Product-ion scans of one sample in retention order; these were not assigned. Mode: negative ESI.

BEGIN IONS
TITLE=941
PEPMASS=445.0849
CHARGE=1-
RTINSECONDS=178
445.0851 38
357.0139 6
355.0350 33
339.0040 8
282.9953 12
264.9855 2
163.0604 3
89.0414 100
END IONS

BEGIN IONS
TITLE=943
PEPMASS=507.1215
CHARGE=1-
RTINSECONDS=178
445.0832 9
371.0659 100
355.0356 8
281.0152 16
89.0414 50
END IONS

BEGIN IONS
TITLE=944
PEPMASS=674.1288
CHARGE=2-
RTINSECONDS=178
493.9995 56
492.9963 33
492.0002 16
374.1699 6
340.2845 5
233.8909 5
213.1941 5
107.8868 5
92.1525 6
68.9426 5
61.9869 100
55.5118 4
50.0541 4
END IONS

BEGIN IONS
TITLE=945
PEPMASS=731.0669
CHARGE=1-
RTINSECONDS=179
659.0284 100
596.3882 68
550.9685 63
507.3000 62
494.9165 58
355.7549 60
83.0218 44
53.0463 43
END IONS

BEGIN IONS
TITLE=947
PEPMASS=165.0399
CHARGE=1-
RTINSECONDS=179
165.0399 16
149.0085 100
92.9999 5
91.0207 4
74.9893 7
END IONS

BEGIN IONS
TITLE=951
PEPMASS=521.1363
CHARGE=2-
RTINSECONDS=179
505.0498 7
449.0429 5
433.0132 2
431.0332 47
416.9806 2
415.0015 24
398.9695 15
371.0647 8
358.9922 2
342.9616 9
340.9829 100
299.0269 2
282.9952 18
268.9435 5
266.9648 4
89.0414 51
59.0124 4
END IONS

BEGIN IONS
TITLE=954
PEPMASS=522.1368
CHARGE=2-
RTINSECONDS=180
506.0520 12
450.0464 9
432.0335 55
431.0349 9
416.0025 26
415.0020 5
399.9713 19
372.0670 10
371.0662 5
343.9618 8
342.9617 6
341.9831 100
340.9825 50
283.9958 16
282.9959 14
90.0407 6
89.0414 50
59.0124 6
END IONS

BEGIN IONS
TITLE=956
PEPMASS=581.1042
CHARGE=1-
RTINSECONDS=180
521.0826 100
505.0507 10
490.9982 60
449.0462 11
445.0832 7
431.0347 45
415.0013 20
342.9626 16
340.9830 73
282.9948 13
264.8106 6
248.1041 6
238.9237 5
108.8489 5
89.0415 38
59.0124 8
50.9394 5
END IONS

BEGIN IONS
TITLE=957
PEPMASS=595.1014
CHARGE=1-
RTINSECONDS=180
523.0621 10
505.0519 68
472.8455 7
445.0853 9
415.0014 59
398.9697 14
357.0158 6
342.9622 10
139.0300 6
89.0414 100
64.0570 5
END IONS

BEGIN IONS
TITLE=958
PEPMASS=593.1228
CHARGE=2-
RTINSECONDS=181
593.1220 26
522.0637 12
414.9978 13
413.0208 16
340.9825 27
246.6203 12
243.9437 12
231.9008 12
124.1126 11
89.0413 100
82.9973 10
74.2412 12
64.1705 10
63.1945 10
55.7499 9
53.2675 9
END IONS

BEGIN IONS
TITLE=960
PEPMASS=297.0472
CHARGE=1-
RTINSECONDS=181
297.0472 100
282.9961 8
281.0157 22
264.9846 38
225.0042 2
223.0275 3
166.1680 1
149.0085 60
104.8941 1
93.0000 2
74.9896 2
END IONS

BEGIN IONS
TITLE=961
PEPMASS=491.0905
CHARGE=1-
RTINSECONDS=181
491.0910 32
479.0302 10
449.0441 100
433.0116 15
401.0425 18
377.0047 26
358.9937 56
342.9623 80
340.9817 22
268.9438 62
151.8270 8
118.0615 10
59.9539 7
END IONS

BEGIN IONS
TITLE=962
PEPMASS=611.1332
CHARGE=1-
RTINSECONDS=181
529.1019 3
521.0832 100
505.0504 5
466.4792 3
466.4106 3
449.0441 4
431.0329 43
415.0039 19
398.9701 12
342.9622 5
341.0223 6
340.9826 81
326.9529 3
282.9955 15
268.9447 3
89.0414 38
END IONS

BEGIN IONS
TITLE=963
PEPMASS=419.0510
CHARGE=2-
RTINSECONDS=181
419.0517 38
400.0305 12
391.0432 11
377.0048 100
358.9950 20
342.9607 10
304.9645 56
286.9541 30
270.9241 13
268.9432 41
69.7011 9
60.0156 12
59.0149 9
59.0125 61
54.1821 7
END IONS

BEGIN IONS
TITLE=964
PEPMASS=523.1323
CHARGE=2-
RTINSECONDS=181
507.0485 10
451.0424 6
433.0313 51
432.0336 7
431.0324 6
416.9997 31
416.0033 5
415.0020 4
400.9688 19
344.9595 10
342.9813 100
341.9831 22
340.9828 37
284.9944 10
283.9968 4
282.9948 11
91.0383 7
89.0414 52
END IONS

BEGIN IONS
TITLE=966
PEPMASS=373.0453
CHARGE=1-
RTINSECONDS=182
373.0444 41
358.9929 29
357.0134 77
282.9956 87
266.9631 12
225.0066 18
154.9109 7
150.1445 8
104.8779 7
91.0206 100
89.0414 32
80.9573 8
74.9893 8
70.0279 6
END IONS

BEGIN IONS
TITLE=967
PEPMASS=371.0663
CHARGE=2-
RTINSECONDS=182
362.7332 6
349.0234 7
292.3950 7
242.4683 6
229.7299 5
223.0278 32
149.0090 11
95.3519 6
89.0414 100
76.6195 6
58.6603 6
53.8895 5
50.3635 5
END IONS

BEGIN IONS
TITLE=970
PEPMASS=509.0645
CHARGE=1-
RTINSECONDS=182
449.0417 100
358.9942 39
342.9628 34
268.9433 60
206.8865 14
104.9268 14
89.0413 15
END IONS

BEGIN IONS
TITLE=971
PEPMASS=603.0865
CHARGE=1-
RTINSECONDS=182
576.9109 29
521.0854 100
431.0316 48
415.0012 39
374.6964 26
340.9832 77
340.2168 33
247.9922 27
226.7992 31
71.0472 22
END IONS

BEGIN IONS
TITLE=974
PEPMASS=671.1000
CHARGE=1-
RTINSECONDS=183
490.9999 100
89.0414 2
END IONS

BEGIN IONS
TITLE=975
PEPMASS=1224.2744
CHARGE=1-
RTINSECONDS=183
1150.9757 11
801.6125 10
522.0845 57
521.0823 100
491.6700 10
432.0325 12
431.0350 35
340.9833 33
251.1826 8
89.0415 12
END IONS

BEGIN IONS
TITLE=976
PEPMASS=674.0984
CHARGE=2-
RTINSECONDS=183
703.3959 5
493.9974 61
493.0005 28
491.9988 20
491.0034 5
308.0084 6
252.4951 4
216.5101 4
111.1684 3
100.1857 4
94.0196 4
63.9187 4
63.6593 4
61.9869 100
56.0498 4
END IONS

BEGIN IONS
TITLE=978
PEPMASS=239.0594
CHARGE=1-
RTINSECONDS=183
223.0280 100
91.0207 10
74.9893 3
END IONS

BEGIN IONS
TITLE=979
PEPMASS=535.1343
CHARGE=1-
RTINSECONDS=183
445.0857 44
355.0335 14
279.9515 12
89.0413 100
END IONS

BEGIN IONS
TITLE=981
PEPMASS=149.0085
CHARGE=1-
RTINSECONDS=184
149.0085 100
92.9999 5
74.9893 7
59.9659 1
END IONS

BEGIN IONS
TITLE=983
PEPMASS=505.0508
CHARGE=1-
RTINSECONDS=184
415.0026 87
353.7768 29
304.1526 29
253.1496 27
162.1020 28
149.0463 25
89.0414 100
81.9482 23
80.0445 25
END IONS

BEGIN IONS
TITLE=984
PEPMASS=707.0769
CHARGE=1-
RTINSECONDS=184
696.1328 4
618.8605 4
491.0653 6
490.9995 100
END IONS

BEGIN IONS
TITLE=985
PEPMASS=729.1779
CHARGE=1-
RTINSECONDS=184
527.5558 23
282.2455 23
223.0285 62
188.0050 21
175.1924 18
165.0390 100
154.1313 22
149.0083 31
91.0206 37
END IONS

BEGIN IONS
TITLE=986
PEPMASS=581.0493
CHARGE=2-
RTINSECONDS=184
521.0831 88
490.9998 100
449.0435 8
442.6388 6
431.0342 36
415.0018 19
413.4169 5
398.9712 13
350.7167 5
342.9623 12
340.9828 68
325.4908 6
320.5790 5
282.9949 8
110.1261 5
89.0414 31
65.7391 5
59.0125 4
END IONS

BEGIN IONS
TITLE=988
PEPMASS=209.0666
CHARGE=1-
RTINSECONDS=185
167.0193 4
149.0085 100
125.1377 2
92.9999 3
74.9893 5
END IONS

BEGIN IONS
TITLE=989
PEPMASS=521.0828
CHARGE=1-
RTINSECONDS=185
521.0828 69
505.0517 8
494.9901 3
449.0457 6
433.0112 4
431.0331 47
415.0017 27
398.9698 18
342.9620 11
340.9825 100
340.9412 5
282.9951 17
266.9648 3
192.8620 2
191.1373 3
149.0084 5
89.0414 49
59.9908 2
END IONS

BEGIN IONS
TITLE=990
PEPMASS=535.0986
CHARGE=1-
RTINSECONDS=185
535.0988 29
447.0314 13
236.0769 11
89.0413 100
60.9374 11
52.9720 10
END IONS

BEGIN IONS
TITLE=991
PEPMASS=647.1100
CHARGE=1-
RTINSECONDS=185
557.4564 21
521.0806 100
340.9824 48
322.1755 18
242.0613 19
117.9710 17
114.9042 17
END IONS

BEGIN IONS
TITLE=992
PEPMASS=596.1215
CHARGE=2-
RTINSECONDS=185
596.1233 32
526.8099 6
524.0646 7
509.3104 5
506.0528 62
505.0536 7
416.0005 37
415.0002 17
298.3869 7
231.6345 5
157.5777 5
150.0485 6
134.2354 6
93.0878 5
91.0385 9
90.0409 15
89.0414 100
83.3679 5
END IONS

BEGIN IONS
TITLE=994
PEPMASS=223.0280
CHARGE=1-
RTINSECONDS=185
223.0279 100
206.9960 2
149.0087 4
92.9998 3
74.9892 5
END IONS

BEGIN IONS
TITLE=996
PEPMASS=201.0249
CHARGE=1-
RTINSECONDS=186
201.0252 13
159.0137 6
157.0348 6
59.0124 100
END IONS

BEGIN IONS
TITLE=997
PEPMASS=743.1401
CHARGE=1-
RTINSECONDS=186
725.7958 6
683.0309 6
653.0911 34
593.1239 10
565.0172 11
563.0436 16
524.6365 5
491.0002 100
345.9995 5
340.9827 12
285.8351 5
124.0452 5
89.0414 72
71.9543 5
END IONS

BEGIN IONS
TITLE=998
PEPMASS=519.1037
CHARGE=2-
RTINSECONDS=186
357.0139 90
287.5764 7
248.9027 7
184.3610 8
109.7528 8
89.0414 100
56.9917 7
52.8417 6
END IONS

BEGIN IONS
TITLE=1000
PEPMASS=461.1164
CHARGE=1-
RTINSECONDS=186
461.1189 4
445.0846 10
375.0236 2
371.0660 100
357.0132 3
355.0342 8
339.0034 20
282.9957 8
281.0157 27
264.9856 3
223.0281 3
89.0414 90
END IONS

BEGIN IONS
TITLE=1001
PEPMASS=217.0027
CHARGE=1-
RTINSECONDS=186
217.0035 11
186.1465 2
174.9917 35
132.9807 4
59.0124 100
END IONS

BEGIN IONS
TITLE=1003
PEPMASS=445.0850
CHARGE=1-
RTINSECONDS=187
445.0835 31
357.0142 4
355.0341 32
339.0042 8
282.9955 9
264.9844 4
228.9356 3
186.9728 3
163.0607 4
109.0829 3
89.0414 100
END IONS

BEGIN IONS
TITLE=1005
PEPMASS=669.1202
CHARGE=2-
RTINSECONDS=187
658.5348 18
579.0727 17
555.5755 15
492.2886 16
416.9826 82
277.8665 14
158.1627 15
118.7977 17
108.7289 15
92.3311 16
89.0415 100
57.0273 11
56.8786 12
50.1995 12
END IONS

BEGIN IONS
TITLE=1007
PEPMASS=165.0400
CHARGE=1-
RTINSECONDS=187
165.0399 15
149.0085 100
93.0000 6
91.0207 4
74.9893 6
END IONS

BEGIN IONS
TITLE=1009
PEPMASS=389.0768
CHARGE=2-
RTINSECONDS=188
299.0269 100
282.9947 73
208.9758 39
177.1623 9
167.0364 11
165.0401 19
161.7445 8
149.0082 45
140.8496 10
123.7270 9
102.4633 9
99.3053 9
94.4419 8
92.8113 8
68.5460 9
59.0124 69
55.7228 7
54.2056 7
END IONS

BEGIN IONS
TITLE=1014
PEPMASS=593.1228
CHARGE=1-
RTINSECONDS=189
593.1227 36
525.9309 2
505.0477 2
487.0443 4
431.0341 10
415.0036 10
413.0220 7
398.9677 2
396.9915 3
340.9823 26
282.9941 4
223.0289 3
163.0607 6
149.0080 3
89.0414 100
END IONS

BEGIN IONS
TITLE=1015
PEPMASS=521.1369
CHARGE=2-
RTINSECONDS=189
505.0530 9
449.0417 13
431.0328 55
414.9997 25
398.9685 14
371.0663 25
342.9620 16
340.9829 100
299.0272 7
282.9954 17
226.6337 6
124.4230 5
115.4531 5
104.4662 6
89.0414 76
79.8336 5
76.1192 5
59.0123 13
END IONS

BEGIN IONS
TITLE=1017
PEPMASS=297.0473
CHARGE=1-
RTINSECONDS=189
297.0471 100
282.9954 8
281.0167 25
264.9850 47
195.2207 4
177.8941 4
149.0085 66
114.9333 4
114.8926 4
111.0866 3
74.9893 3
END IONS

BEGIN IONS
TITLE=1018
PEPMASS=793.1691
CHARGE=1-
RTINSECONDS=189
375.4744 94
260.8062 98
142.8112 100
93.8193 98
90.1046 87
71.9159 76
END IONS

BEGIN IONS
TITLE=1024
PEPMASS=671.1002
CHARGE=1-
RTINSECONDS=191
490.9998 100
END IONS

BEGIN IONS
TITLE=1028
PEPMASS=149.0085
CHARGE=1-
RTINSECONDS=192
149.0085 100
92.9998 7
91.0285 1
74.9892 5
74.9857 1
65.9967 1
65.0130 1
END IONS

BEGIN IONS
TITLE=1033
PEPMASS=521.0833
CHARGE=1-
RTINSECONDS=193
521.0822 65
431.0334 55
371.0671 42
340.9825 100
309.0855 16
282.9940 20
89.0415 71
80.0541 15
59.0123 29
END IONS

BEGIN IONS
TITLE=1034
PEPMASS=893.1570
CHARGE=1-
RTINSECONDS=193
834.3394 32
713.0562 100
491.0016 30
340.9816 24
251.0918 26
89.0416 60
73.8868 19
END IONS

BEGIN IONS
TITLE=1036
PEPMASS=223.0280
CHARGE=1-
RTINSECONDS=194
223.0279 100
206.9967 3
149.0084 3
93.0000 3
74.9893 5
END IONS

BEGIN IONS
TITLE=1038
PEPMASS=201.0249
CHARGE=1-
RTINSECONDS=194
201.0248 12
159.0138 7
157.0347 6
59.0124 100
END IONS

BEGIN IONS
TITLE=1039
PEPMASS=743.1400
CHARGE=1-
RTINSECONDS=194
677.0004 3
671.0936 2
653.0903 37
593.1252 4
565.0185 9
563.0402 19
547.0089 5
490.9997 100
474.9681 2
472.9960 2
433.0270 2
342.9622 3
340.9829 5
223.0277 4
173.8910 2
163.0609 4
101.9203 2
89.0414 70
END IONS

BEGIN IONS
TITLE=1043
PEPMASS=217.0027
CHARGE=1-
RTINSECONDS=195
217.0029 16
174.9915 39
132.9804 3
59.0124 100
END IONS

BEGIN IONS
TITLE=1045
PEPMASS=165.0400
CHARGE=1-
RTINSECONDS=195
165.0399 16
149.0085 100
93.0000 7
91.0206 4
74.9893 6
END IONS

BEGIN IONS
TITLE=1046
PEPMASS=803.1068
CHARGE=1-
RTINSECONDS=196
713.0530 100
491.0036 38
438.1747 27
376.3451 31
249.0597 28
97.0503 25
89.0414 66
END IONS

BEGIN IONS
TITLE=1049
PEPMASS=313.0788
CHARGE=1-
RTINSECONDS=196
297.0471 2
223.0284 2
93.0000 15
91.0207 100
74.9893 10
END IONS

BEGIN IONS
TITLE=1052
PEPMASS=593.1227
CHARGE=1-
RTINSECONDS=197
593.1223 41
487.0430 3
431.0314 11
415.0011 12
413.0237 8
398.9704 5
396.9872 2
340.9826 27
282.9955 2
223.0284 4
163.0609 6
89.0414 100
END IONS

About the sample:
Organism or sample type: Homo sapiens
MS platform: Thermo Scientific Q Exactive Orbitrap
Preparation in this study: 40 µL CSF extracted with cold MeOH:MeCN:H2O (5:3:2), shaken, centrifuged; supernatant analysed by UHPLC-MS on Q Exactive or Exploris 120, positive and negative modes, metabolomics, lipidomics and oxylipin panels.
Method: lipidomics negative mode
Treatment: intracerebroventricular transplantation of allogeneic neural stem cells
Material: cerebrospinal fluid
Time: run-in end (before transplantation)
Clinical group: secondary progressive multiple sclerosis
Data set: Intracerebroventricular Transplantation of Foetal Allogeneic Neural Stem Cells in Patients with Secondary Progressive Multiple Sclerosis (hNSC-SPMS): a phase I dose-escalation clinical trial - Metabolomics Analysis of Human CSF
